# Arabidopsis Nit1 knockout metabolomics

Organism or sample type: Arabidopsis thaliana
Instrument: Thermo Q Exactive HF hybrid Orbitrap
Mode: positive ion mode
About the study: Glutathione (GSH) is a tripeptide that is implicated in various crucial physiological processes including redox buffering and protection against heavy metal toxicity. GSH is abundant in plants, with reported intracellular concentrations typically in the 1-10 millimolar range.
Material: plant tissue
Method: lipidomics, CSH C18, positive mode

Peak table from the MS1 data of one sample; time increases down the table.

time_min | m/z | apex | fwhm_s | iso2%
7.65 | 842.6879 | 4.4e6 | 4 | 17
7.65 | 822.6228 | 2.6e6 | 4 | 22
7.65 | 383.3677 | 7.1e5 | 4 | -
7.65 | 666.6044 | 6.4e5 | 4 | -
7.66 | 214.0804 | 1.7e6 | 16 | -
7.66 | 214.0742 | 7.2e5 | 26 | -
7.66 | 233.1124 | 6.6e5 | 15 | -
7.66 | 635.5767 | 6.0e5 | 4 | -
7.66 | 716.6406 | 5.7e5 | 4 | -
7.66 | 194.1215 | 4.9e5 | 8 | -
7.67 | 413.8018 | 1.1e6 | 5 | -
7.67 | 425.3782 | 8.8e5 | 6 | -
7.67 | 826.5975 | 7.5e5 | 5 | -
7.67 | 1000.7589 | 7.5e5 | 4 | -
7.67 | 670.6144 | 7.4e5 | 3 | -
7.67 | 653.5873 | 5.9e5 | 3 | -
7.67 | 1046.7868 | 4.9e5 | 6 | -
7.67 | 795.6767 | 4.3e5 | 4 | -
7.68 | 214.1016 | 1.3e6 | 4 | -
7.68 | 769.7525 | 5.2e5 | 2 | -
7.68 | 304.2088 | 4.4e5 | 5 | -
7.70 | 886.7356 | 4.0e6 | 3 | 20
7.70 | 732.6664 | 3.7e6 | 3 | 16
7.70 | 854.6892 | 2.9e6 | 3 | 23
7.70 | 236.1679 | 2.5e6 | 38 | -
7.70 | 192.1631 | 2.1e6 | 4 | -
7.70 | 766.6523 | 2.1e6 | 4 | -
7.70 | 772.2740 | 2.0e6 | 3 | 73
7.70 | 192.1687 | 1.4e6 | 4 | -
7.70 | 785.5530 | 1.4e6 | 2 | -
7.70 | 192.4139 | 1.3e6 | 4 | -
7.70 | 816.7216 | 1.2e6 | 3 | -
7.70 | 1130.2962 | 1.2e6 | 3 | -
7.70 | 750.6301 | 1.1e6 | 3 | -
7.70 | 859.6434 | 1.1e6 | 4 | -
7.70 | 395.3676 | 8.9e5 | 3 | -
7.70 | 192.4194 | 7.9e5 | 4 | -
7.70 | 191.1068 | 7.6e5 | 3 | -
7.70 | 772.6136 | 7.5e5 | 3 | -
7.70 | 407.3676 | 7.0e5 | 3 | -
7.70 | 207.1584 | 7.0e5 | 3 | -
7.70 | 397.3833 | 7.0e5 | 3 | -
7.70 | 479.3930 | 6.6e5 | 7 | -
7.70 | 669.5613 | 6.4e5 | 2 | -
7.70 | 177.1640 | 6.1e5 | 3 | -
7.70 | 769.4895 | 6.0e5 | 3 | -
7.70 | 899.6064 | 5.7e5 | 5 | -
7.70 | 425.8018 | 5.4e5 | 10 | -
7.70 | 724.6832 | 5.3e5 | 3 | -
7.70 | 601.4980 | 5.2e5 | 4 | -
7.70 | 533.4365 | 5.1e5 | 3 | -
7.70 | 804.6713 | 5.0e5 | 2 | -
7.70 | 522.5615 | 4.8e5 | 3 | -
7.70 | 308.2077 | 4.8e5 | 15 | -
7.70 | 409.3835 | 4.7e5 | 4 | -
7.70 | 663.6082 | 4.5e5 | 3 | -
7.70 | 392.7782 | 4.5e5 | 4 | -
7.70 | 273.2580 | 4.3e5 | 4 | -
7.70 | 409.3470 | 4.2e5 | 1 | -
7.71 | 908.7169 | 2.9e6 | 3 | 20
7.71 | 892.2445 | 2.1e6 | 4 | -
7.71 | 893.2453 | 2.0e6 | 4 | 45
7.71 | 789.5939 | 1.3e6 | 5 | 25
7.71 | 191.0705 | 9.7e5 | 3 | -
7.71 | 209.0810 | 9.1e5 | 3 | -
7.71 | 882.0272 | 5.7e5 | 4 | -
7.71 | 167.0340 | 4.8e5 | 3 | -
7.72 | 872.6171 | 9.0e5 | 3 | -
7.72 | 896.6742 | 7.0e5 | 4 | -
7.72 | 630.5981 | 2.5e6 | 4 | -
7.72 | 448.8410 | 1.0e6 | 5 | -
7.72 | 162.1491 | 5.8e5 | 4 | -
7.75 | 895.0364 | 4.4e5 | 4 | -
7.75 | 653.5642 | 1.5e6 | 5 | 14
7.75 | 628.5890 | 4.4e5 | 3 | -
7.76 | 633.5441 | 8.1e5 | 3 | -
7.78 | 800.7297 | 9.3e5 | 4 | 21
7.78 | 646.5932 | 8.0e5 | 5 | -
7.78 | 805.6839 | 7.2e5 | 4 | -
7.80 | 392.7784 | 5.6e5 | 6 | -
7.80 | 722.6462 | 6.8e5 | 4 | -
7.80 | 821.6283 | 5.5e5 | 4 | -
7.80 | 789.6168 | 4.8e5 | 4 | 28
7.80 | 816.6729 | 4.8e5 | 5 | -
7.80 | 226.9516 | 4.4e5 | 7 | -
7.81 | 835.6437 | 2.5e6 | 4 | -
7.82 | 413.2668 | 1.7e6 | 8 | -
7.83 | 775.6797 | 4.3e6 | 4 | 15
7.83 | 784.5500 | 2.9e6 | 7 | -
7.83 | 770.7244 | 2.4e6 | 4 | 10
7.83 | 830.6884 | 2.3e6 | 4 | 23
7.83 | 694.6723 | 6.5e5 | 4 | -
7.83 | 618.6194 | 5.1e5 | 4 | -
7.83 | 279.1455 | 4.4e5 | 10 | -
7.84 | 735.6874 | 7.4e5 | 4 | -
7.84 | 753.6976 | 5.7e5 | 4 | 11
7.86 | 690.6385 | 2.5e6 | 3 | 10
7.86 | 782.6458 | 1.9e6 | 4 | -
7.86 | 1002.7749 | 1.4e6 | 3 | 21
7.86 | 813.6224 | 1.1e6 | 3 | 21
7.86 | 632.5984 | 8.7e5 | 4 | -
7.86 | 575.5043 | 7.3e5 | 3 | -
7.86 | 425.2901 | 6.7e5 | 3 | -
7.86 | 1032.8410 | 5.7e5 | 6 | -
7.86 | 769.4875 | 5.4e5 | 4 | -
7.86 | 736.6872 | 4.9e5 | 5 | -
7.86 | 765.6181 | 4.7e5 | 5 | -
7.86 | 787.6007 | 4.5e5 | 4 | -
7.86 | 1007.7295 | 4.5e5 | 3 | 18
7.87 | 710.6667 | 2.8e6 | 6 | -
7.87 | 854.6649 | 1.2e6 | 3 | -
7.87 | 597.4886 | 9.3e5 | 4 | -
7.87 | 595.4730 | 9.1e5 | 5 | -
7.87 | 747.6077 | 7.9e5 | 6 | -
7.87 | 409.3835 | 5.3e5 | 4 | -
7.87 | 212.2380 | 4.7e5 | 7 | -
7.87 | 702.6380 | 4.4e5 | 5 | -
7.88 | 586.5928 | 8.0e5 | 4 | -
7.88 | 214.1056 | 5.9e5 | 17 | -
7.88 | 551.5557 | 4.7e5 | 4 | -
7.88 | 680.6565 | 1.4e6 | 4 | 12
7.89 | 846.6968 | 4.6e5 | 4 | -
7.90 | 214.1019 | 1.3e6 | 16 | -
7.91 | 423.2897 | 3.4e6 | 4 | -
7.91 | 896.6746 | 6.7e5 | 3 | -
7.91 | 813.5714 | 4.5e5 | 3 | -
7.92 | 732.6477 | 1.9e6 | 3 | -
7.92 | 789.6181 | 1.1e6 | 3 | 14
7.92 | 749.6240 | 7.2e5 | 4 | -
7.92 | 132.1384 | 5.3e5 | 28 | -
7.93 | 958.2710 | 4.4e6 | 3 | 44
7.93 | 957.2723 | 4.2e6 | 3 | -
7.93 | 226.5610 | 3.4e6 | 3 | -
7.93 | 226.8110 | 3.0e6 | 3 | -
7.93 | 933.2727 | 3.0e6 | 3 | 66
7.93 | 227.0605 | 2.7e6 | 3 | -
7.93 | 907.3443 | 2.4e6 | 2 | 42
7.93 | 907.3665 | 2.2e6 | 3 | -
7.93 | 226.5683 | 2.1e6 | 3 | -
7.93 | 908.3647 | 2.1e6 | 3 | -
7.93 | 784.6615 | 2.0e6 | 3 | 12
7.93 | 226.8183 | 1.9e6 | 3 | -
7.93 | 227.0678 | 1.7e6 | 3 | -
7.93 | 891.2389 | 1.4e6 | 3 | 76
7.93 | 227.3177 | 9.3e5 | 3 | -
7.93 | 304.2089 | 6.4e5 | 3 | -
7.93 | 285.0100 | 4.9e5 | 3 | -
7.93 | 131.1626 | 2.0e6 | 14 | -
7.93 | 976.3375 | 9.3e5 | 3 | 75
7.97 | 216.9230 | 4.5e5 | 5 | -
7.97 | 317.1152 | 4.3e5 | 6 | -
7.99 | 842.6647 | 7.7e5 | 4 | 20
7.99 | 226.9516 | 6.0e5 | 6 | -
7.99 | 945.8087 | 4.3e5 | 4 | -
7.99 | 214.1017 | 1.2e6 | 7 | -
8.01 | 413.2667 | 1.8e6 | 8 | -
8.02 | 922.7329 | 2.9e6 | 3 | 18
8.02 | 536.5773 | 2.4e6 | 3 | 8
8.02 | 900.7513 | 2.2e6 | 5 | 17
8.03 | 867.6481 | 4.2e5 | 3 | -
8.04 | 159.0305 | 8.6e5 | 36 | -
8.05 | 862.6933 | 1.2e6 | 4 | 26
8.06 | 784.6615 | 9.0e5 | 4 | -
8.06 | 663.5338 | 1.4e6 | 4 | 16
8.06 | 883.0374 | 7.7e5 | 4 | -
8.06 | 1022.7882 | 7.4e5 | 4 | 31
8.06 | 1048.8036 | 4.7e5 | 6 | 19
8.07 | 625.5777 | 3.2e6 | 3 | 10
8.07 | 160.6480 | 7.9e5 | 4 | -
8.07 | 160.6523 | 5.0e5 | 4 | -
8.08 | 819.6273 | 3.0e6 | 5 | 16
8.08 | 383.3678 | 2.8e6 | 4 | -
8.08 | 670.6373 | 1.0e6 | 5 | 11
8.08 | 669.6154 | 7.8e5 | 4 | -
8.08 | 197.0811 | 7.6e5 | 3 | -
8.08 | 129.1024 | 5.6e5 | 53 | -
8.08 | 532.4401 | 5.0e5 | 4 | -
8.08 | 151.8888 | 4.7e5 | 4 | -
8.09 | 715.5474 | 8.1e5 | 6 | -
8.10 | 830.6892 | 3.1e6 | 3 | 17
8.10 | 823.6434 | 1.2e6 | 6 | 20
8.10 | 395.3677 | 9.8e5 | 3 | -
8.10 | 844.7043 | 8.5e5 | 5 | 14
8.10 | 705.5188 | 4.7e5 | 6 | 54
8.10 | 396.3713 | 4.4e5 | 2 | -
8.11 | 760.6609 | 5.5e5 | 4 | -
8.12 | 835.6434 | 1.6e6 | 4 | -
8.12 | 749.6245 | 1.1e6 | 4 | 25
8.12 | 849.6590 | 5.9e5 | 3 | -
8.12 | 765.6178 | 5.6e5 | 4 | -
8.14 | 413.2668 | 1.9e6 | 6 | -
8.14 | 708.6297 | 6.9e5 | 3 | -
8.15 | 214.0743 | 6.4e5 | 15 | -
8.16 | 214.1009 | 1.4e6 | 14 | -
8.17 | 214.1020 | 1.6e6 | 13 | -
8.18 | 216.9231 | 4.5e5 | 6 | -
8.18 | 951.7272 | 1.1e6 | 4 | 23
8.19 | 226.9515 | 5.7e5 | 7 | -
8.20 | 131.1626 | 2.1e6 | 9 | -
8.20 | 721.6268 | 9.6e5 | 3 | -
